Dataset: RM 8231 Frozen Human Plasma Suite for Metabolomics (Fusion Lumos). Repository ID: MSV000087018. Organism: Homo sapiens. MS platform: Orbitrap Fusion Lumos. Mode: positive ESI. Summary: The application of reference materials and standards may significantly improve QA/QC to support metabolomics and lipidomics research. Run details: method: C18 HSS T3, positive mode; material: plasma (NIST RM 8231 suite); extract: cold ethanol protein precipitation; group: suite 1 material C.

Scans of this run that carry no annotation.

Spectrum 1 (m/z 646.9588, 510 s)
strong (>30%): 232.9847 233.9879
medium (5-30%): 153.0278 154.0314 568.0064
weak (<5%): 52.9105 76.9589 140.9097 164.9621 232.9641 233.0113 370.9140 379.9976 398.0022 449.8521 488.0496 590.4009

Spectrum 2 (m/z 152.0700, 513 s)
strong (>30%): 79.0536 80.0489 96.0436 101.9490 106.0644 110.0593 124.0749 134.0592 152.0712
medium (5-30%): 55.0539 65.0382 67.0537 68.0490 82.0646 87.9553 94.0647 95.0597 96.0801 107.0483 108.0437 109.0514 119.9593

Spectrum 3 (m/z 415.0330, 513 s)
strong (>30%): 73.0461 91.0565 344.9751
medium (5-30%): 313.2034 326.9660 331.2144 415.0352
weak (<5%): 61.0100 62.9893 64.9573 88.1113 105.0722 248.1697 295.1944 344.9261

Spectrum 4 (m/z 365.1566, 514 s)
strong (>30%): 365.1573
medium (5-30%): 163.0265 189.0423 207.0524 233.0682 251.0786 277.0943 307.1606 321.1206
weak (<5%): 53.9931 56.9643 100.9901 119.0006 145.0161 181.0371 209.7608 259.0849 305.1557 306.1599 347.1666

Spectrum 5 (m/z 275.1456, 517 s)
strong (>30%): 275.1453
medium (5-30%): 56.9643 81.0692 84.9591 93.0691 95.0850 107.0845 119.0849 158.9254 183.0491 188.9550 206.9651
weak (<5%): 61.0501 69.0694 121.1001 247.0099

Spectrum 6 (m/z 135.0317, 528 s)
strong (>30%): 56.9644 84.9591
medium (5-30%): 70.9797 79.0536 88.9899 102.9696 107.0002
weak (<5%): 91.0536 93.0693 95.0484 107.0484

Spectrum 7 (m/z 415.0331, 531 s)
strong (>30%): 73.0461 91.0565 344.9752
medium (5-30%): 313.2037 326.9661 331.2145 415.0352
weak (<5%): 62.9895 71.0449 74.0640 75.0261 178.2297 282.7209 295.1930 322.7767 344.9260 345.0240 375.1370

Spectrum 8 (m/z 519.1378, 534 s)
strong (>30%): 167.0544 299.0605
medium (5-30%): 73.0461 91.0566 149.0438 225.0420 239.0941 281.0502 283.0299 344.9749 359.0271 415.0356
weak (<5%): 221.0843 223.0629 399.4857

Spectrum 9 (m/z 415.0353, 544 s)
strong (>30%): 73.0461 91.0565 344.9751
medium (5-30%): 313.2039 326.9654 331.2129 415.0354
weak (<5%): 105.0721 295.1931 345.0231

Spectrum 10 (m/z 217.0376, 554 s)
strong (>30%): 56.9644 84.9590
medium (5-30%): 102.9696 161.0475 189.0426 207.0536
weak (<5%): 55.0538 69.0694 81.0692 91.0534 97.1004 105.0692 119.0850 143.0369 179.0580

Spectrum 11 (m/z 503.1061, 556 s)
strong (>30%): 73.0463 91.0567 149.0442 167.0547 168.0555 299.0609 300.0613 345.9751
medium (5-30%): 107.9665 150.0448 239.0939 240.0941 281.0512 282.0508 283.0266 284.0298 344.9759 359.0310 360.0284 416.0374
weak (<5%): 67.9870 180.2279

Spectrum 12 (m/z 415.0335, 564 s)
strong (>30%): 73.0461 91.0566 344.9754
medium (5-30%): 313.2041 326.9649 331.2147 415.0359
weak (<5%): 61.0100 75.0257 107.9659 295.1933 345.0237

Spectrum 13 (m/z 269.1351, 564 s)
strong (>30%): 55.0539 56.9645 57.0695 67.0540 69.0695 71.0851 79.0537 81.0692 83.0850 84.9591 91.0534 93.0692 95.0848 109.1007 120.0802 121.1006 123.0409 135.1165 147.1167 171.1156 181.0809 242.9238

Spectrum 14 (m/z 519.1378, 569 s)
strong (>30%): 167.0544 299.0605
medium (5-30%): 73.0461 91.0566 149.0438 225.0421 239.0937 281.0506 283.0292 344.9749 359.0270 415.0351
weak (<5%): 181.0706 223.0630 326.9666

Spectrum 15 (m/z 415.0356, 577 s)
strong (>30%): 73.0461 91.0566 344.9754
medium (5-30%): 313.2042 326.9655 331.2141 415.0358
weak (<5%): 61.0100 105.0722 107.9656 295.1923 304.1661 345.0245

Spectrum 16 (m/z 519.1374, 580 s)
strong (>30%): 167.0544 299.0605
medium (5-30%): 73.0461 91.0565 149.0439 223.0625 225.0419 239.0939 281.0504 283.0294 344.9757 359.0271 415.0359
weak (<5%): 181.0694 326.9654

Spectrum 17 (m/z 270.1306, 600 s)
strong (>30%): 270.1294
medium (5-30%): 57.0695 69.0694 82.0365 84.9588 95.0850 224.0299 242.0404

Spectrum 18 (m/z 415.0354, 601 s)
strong (>30%): 73.0461 91.0565 344.9752
medium (5-30%): 313.2034 326.9662 331.2141 415.0360
weak (<5%): 61.0102 75.0256 107.9659 185.0962 295.1933 344.9257 353.9761

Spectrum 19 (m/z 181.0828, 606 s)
strong (>30%): 84.9590
medium (5-30%): 56.9644 102.9695 124.0497 149.0225 163.0382
weak (<5%): 65.0382 95.0483 121.0277 133.0277 135.0433 137.0815 138.0653 142.0604 167.0547

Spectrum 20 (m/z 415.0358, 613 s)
strong (>30%): 73.0461 91.0566 344.9752
medium (5-30%): 107.9660 313.2032 326.9670 415.0357
weak (<5%): 61.0098 331.2133 345.0247 399.0070

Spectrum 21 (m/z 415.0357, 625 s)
strong (>30%): 73.0461 91.0566 344.9752
medium (5-30%): 313.2034 326.9658 415.0358
weak (<5%): 61.0099 107.9662 331.2144 345.0243 399.0059

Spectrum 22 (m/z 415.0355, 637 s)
strong (>30%): 73.0461 91.0565 344.9751
medium (5-30%): 313.2034 326.9654 415.0351
weak (<5%): 61.0098 75.0253 105.0725 107.9657 331.2148

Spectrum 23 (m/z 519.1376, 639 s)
strong (>30%): 167.0544 299.0606
medium (5-30%): 73.0461 91.0566 149.0439 223.0622 225.0420 239.0933 281.0512 283.0290 344.9756 359.0267 415.0357
weak (<5%): 107.9665 221.0829 326.9656

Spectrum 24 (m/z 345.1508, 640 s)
strong (>30%): 84.9591 120.9925 123.0410 206.8241 234.2828 271.1116

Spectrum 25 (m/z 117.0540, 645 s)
strong (>30%): 56.9644 84.9590
medium (5-30%): 102.9695
weak (<5%): 70.9799 115.0535 117.0565

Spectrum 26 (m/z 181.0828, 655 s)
strong (>30%): 84.9590
medium (5-30%): 56.9643 102.9695 124.0499 149.0228 163.0385
weak (<5%): 65.0380 79.0535 95.0484 120.9801 121.0277 133.0278 135.0434 138.0656 142.0605 167.0551

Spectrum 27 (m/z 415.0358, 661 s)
strong (>30%): 73.0461 91.0566 344.9754
medium (5-30%): 313.2038 326.9665 331.2134 415.0356
weak (<5%): 61.0100 75.0257 80.9472 105.0724 107.9664 167.0543 345.0239 399.0017

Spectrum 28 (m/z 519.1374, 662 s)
strong (>30%): 167.0544 299.0605
medium (5-30%): 73.0461 91.0565 149.0438 225.0419 239.0938 281.0504 283.0293 344.9753 359.0288 415.0360
weak (<5%): 107.9658 181.0710 223.0620 280.2623 345.0185 476.5549

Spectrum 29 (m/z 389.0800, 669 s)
strong (>30%): 206.0483 250.0380 268.0485
medium (5-30%): 56.9647 188.0378 220.0636 224.0588 282.0639
weak (<5%): 232.0283 238.0743 264.0536 389.0800

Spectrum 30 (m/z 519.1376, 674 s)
strong (>30%): 167.0549 299.0606
medium (5-30%): 73.0465 91.0570 149.0443 223.0630 225.0421 239.0941 281.0507 283.0296 344.9749 359.0268 415.0344
weak (<5%): 107.9667 280.2622 326.9658

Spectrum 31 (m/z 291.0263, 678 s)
strong (>30%): 125.9348 211.0695 291.0263
medium (5-30%): 62.9812 188.0802
weak (<5%): 50.9583 54.9232 69.9768 81.0693 93.0695 94.1269 113.8498 120.8609 158.9272 163.9659 287.8235

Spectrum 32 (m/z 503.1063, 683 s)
strong (>30%): 91.0569 149.0442 167.0548 299.0604 344.9750
medium (5-30%): 73.0465 239.0939 281.0507 283.0297 359.0271 415.0350
weak (<5%): 107.9663 221.0835 225.0415 264.2682 299.0034 326.9672

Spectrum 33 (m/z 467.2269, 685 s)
strong (>30%): 467.2269
medium (5-30%): 51.9130 57.0695 107.9662 449.2159
weak (<5%): 66.9342 112.1153 162.0965 225.7476

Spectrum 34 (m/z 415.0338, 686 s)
strong (>30%): 73.0461 91.0565 344.9753
medium (5-30%): 313.2038 326.9654 331.2153 415.0362
weak (<5%): 61.0098 80.9471 105.0722 107.9662 295.1944 399.0054

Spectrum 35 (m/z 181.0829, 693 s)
strong (>30%): 84.9593
medium (5-30%): 56.9646 102.9698 124.0501 149.0228 163.0384
weak (<5%): 65.0383 121.0279 135.0435 138.0657

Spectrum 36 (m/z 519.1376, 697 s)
strong (>30%): 167.0544 299.0606
medium (5-30%): 73.0461 91.0565 149.0438 225.0417 239.0940 281.0508 283.0290 344.9752 359.0271 415.0353
weak (<5%): 107.9659 181.0706 221.0843 223.0627

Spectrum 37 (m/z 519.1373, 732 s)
strong (>30%): 167.0545 299.0607
medium (5-30%): 73.0461 91.0566 149.0439 225.0422 239.0939 281.0509 283.0289 344.9753 359.0276 415.0357
weak (<5%): 55.0535 123.0406 181.0687 221.0831 223.0625 262.2522 265.0193 280.2620

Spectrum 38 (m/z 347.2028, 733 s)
strong (>30%): 347.2016
medium (5-30%): 81.0085 130.1654 130.9722 221.0988 248.7860 258.0299 286.0276 287.0284

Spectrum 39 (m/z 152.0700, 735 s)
strong (>30%): 80.0489 92.0488 106.0643 109.0515 110.0593 124.0749 152.0710
medium (5-30%): 65.0382 67.0538 79.0536 81.0567 82.0645 94.0644 96.0437 96.0801 107.0484 108.0437 120.0437 122.0595 123.0671 124.0209 134.0593

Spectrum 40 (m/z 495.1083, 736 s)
strong (>30%): 142.9375
medium (5-30%): 397.1408
weak (<5%): 145.1000 147.1159 159.1158 173.0561 255.2094 319.1287 327.0765 383.1400 439.2002

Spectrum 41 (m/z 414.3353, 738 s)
strong (>30%): 73.0461 91.0565 344.9753 414.3347
medium (5-30%): 85.0276 311.2681 326.9661 355.1426
weak (<5%): 60.0803 61.0100 68.9678 69.0693 105.0720 142.9373 161.0929 193.0845 209.0769 255.1179 397.1678

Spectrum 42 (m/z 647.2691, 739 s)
strong (>30%): 210.1116 267.1120 285.1223 299.1380 494.2263
medium (5-30%): 194.0811 196.0962 225.1018 253.0973 283.1072 313.1172 329.1491 464.1822 477.1993
weak (<5%): 136.0757 227.1168 239.1168 285.0857 297.1214 299.1013 301.1167 480.2079

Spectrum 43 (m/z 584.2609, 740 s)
strong (>30%): 285.1222 299.1379 300.1443
medium (5-30%): 224.1057 225.1014 227.1166 239.1165 241.1328 253.1329 267.1119 271.1065 282.1110 283.1069 286.1286 287.1376 297.1227 298.1287 511.2328 525.2453 568.2447 569.2404 584.2619

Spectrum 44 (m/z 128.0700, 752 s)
strong (>30%): 70.0646 100.0750
medium (5-30%): 82.0646 83.0723 128.0704
weak (<5%): 55.0413 55.0539 68.0490 78.0459 102.0457

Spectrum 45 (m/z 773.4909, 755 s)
strong (>30%): 184.0728 398.2404
medium (5-30%): 86.0960 124.9990 185.0759
weak (<5%): 60.0803 98.9841

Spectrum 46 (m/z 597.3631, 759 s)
strong (>30%): 180.1012
medium (5-30%): 184.0727 211.0862 212.0934 213.1017 286.1308 287.1391 297.1227 299.1385 311.1021 312.1092 313.1179 325.1177 353.2296 497.2191 597.3594
weak (<5%): 225.1023 227.1167 269.0908 271.1068 285.1235 421.2577

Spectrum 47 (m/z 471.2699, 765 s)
strong (>30%): 471.2732
medium (5-30%): 81.0692 95.0847 104.1066 109.0995 184.0713 211.0298 249.1082 276.1339 397.3903

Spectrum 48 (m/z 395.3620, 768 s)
strong (>30%): 197.1998 377.3506
medium (5-30%): 55.0538 57.0693 69.0692 71.0849 81.0691 83.0846 95.0845 97.1002 107.0847 109.1002 121.1006 134.0948 157.0999 180.1733 198.1835 349.2322
weak (<5%): 79.0533 110.0955 123.1160 135.1161

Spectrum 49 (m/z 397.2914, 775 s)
strong (>30%): 57.0694 69.0695 81.0691 85.0279 95.0851 105.0693 121.1004 131.0854 133.1008 145.1010 147.1160 159.1166 160.1193 173.1328 256.9906

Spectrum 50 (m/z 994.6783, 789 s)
strong (>30%): 184.0727
medium (5-30%): 86.0958 124.9991 185.0760 186.0772
weak (<5%): 60.0804 87.0992 104.1064

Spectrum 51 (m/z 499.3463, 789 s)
strong (>30%): 184.0726 185.0760 186.0771
medium (5-30%): 86.0958 87.0991 124.9990 187.0802
weak (<5%): 60.0803 104.1063 127.0034

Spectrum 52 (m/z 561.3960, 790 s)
strong (>30%): 561.3998
medium (5-30%): 81.0693 86.0959 87.0437 95.0849 103.0383 104.1062 184.0726 343.0848
weak (<5%): 109.1003 266.2912

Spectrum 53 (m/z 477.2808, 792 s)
strong (>30%): 477.2831
medium (5-30%): 54.0078 57.0698 71.0853 81.0694 95.0851 104.1068 116.0582 144.9848 145.0994 184.0735 301.7141 335.2170

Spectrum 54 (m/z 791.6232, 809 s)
strong (>30%): 184.0726 185.0759
medium (5-30%): 86.0958 124.9991 186.0771
weak (<5%): 60.0803 87.0991 89.0590 187.0804 606.5547

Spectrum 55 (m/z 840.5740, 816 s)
strong (>30%): 184.0726
medium (5-30%): 86.0957 124.9991 185.0760 186.0770
weak (<5%): 57.0694 60.0803 71.0849 81.0692 87.0991 95.0849 655.5670

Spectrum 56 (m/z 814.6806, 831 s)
strong (>30%): 184.0727
medium (5-30%): 86.0958 124.9991 185.0760 186.0773
weak (<5%): 60.0804 87.0992

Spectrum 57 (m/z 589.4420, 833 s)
strong (>30%): 339.2495 589.4408
medium (5-30%): 337.2336
weak (<5%): 55.0538 57.0694 67.0536 69.0692 71.0849 81.0691 83.0848 95.0847 109.1003 273.1811 571.4318

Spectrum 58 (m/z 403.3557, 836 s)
strong (>30%): 69.0693 81.0693 93.0692 95.0849 107.0847 121.1004 403.3570
medium (5-30%): 55.0538 57.0694 67.0537 79.0536 83.0849 97.1005 105.0691 109.1005 119.0847 133.1003 135.1161 149.1319 161.1320 163.1474 305.2476

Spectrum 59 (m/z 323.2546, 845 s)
strong (>30%): 56.9643
medium (5-30%): 57.0694 92.9850
weak (<5%): 74.9748 81.0689 95.0848 316.3382

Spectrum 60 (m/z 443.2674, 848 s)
strong (>30%): 342.2383
medium (5-30%): 73.0461 91.0566 167.0545 323.2247 324.2287 341.2350 359.0271 359.2451 360.2487
weak (<5%): 56.9644 81.0691 95.0848 131.0006 149.0112 149.0439 155.0096 225.0397 290.2534 342.9959 356.2539 398.2653

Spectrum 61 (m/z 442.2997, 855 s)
strong (>30%): 442.2997
medium (5-30%): 51.0672 57.0695 63.8854 65.8833 81.0694 95.0848 135.1147 184.0727 270.2418 292.7864 315.1556 341.2351

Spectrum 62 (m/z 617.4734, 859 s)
strong (>30%): 184.0727 339.2498
medium (5-30%): 86.0959 124.9993 337.2340
weak (<5%): 60.0805 338.2381 340.2534 341.2559

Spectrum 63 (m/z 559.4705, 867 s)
strong (>30%): 69.0694 81.0693 95.0849 559.4730
medium (5-30%): 55.0538 57.0694 67.0537 71.0850 83.0849 93.0692 97.1005 105.0692 107.0848 109.1005 119.0849 121.1006 133.1006 135.1162 145.1006 149.1318 291.2319 541.4628
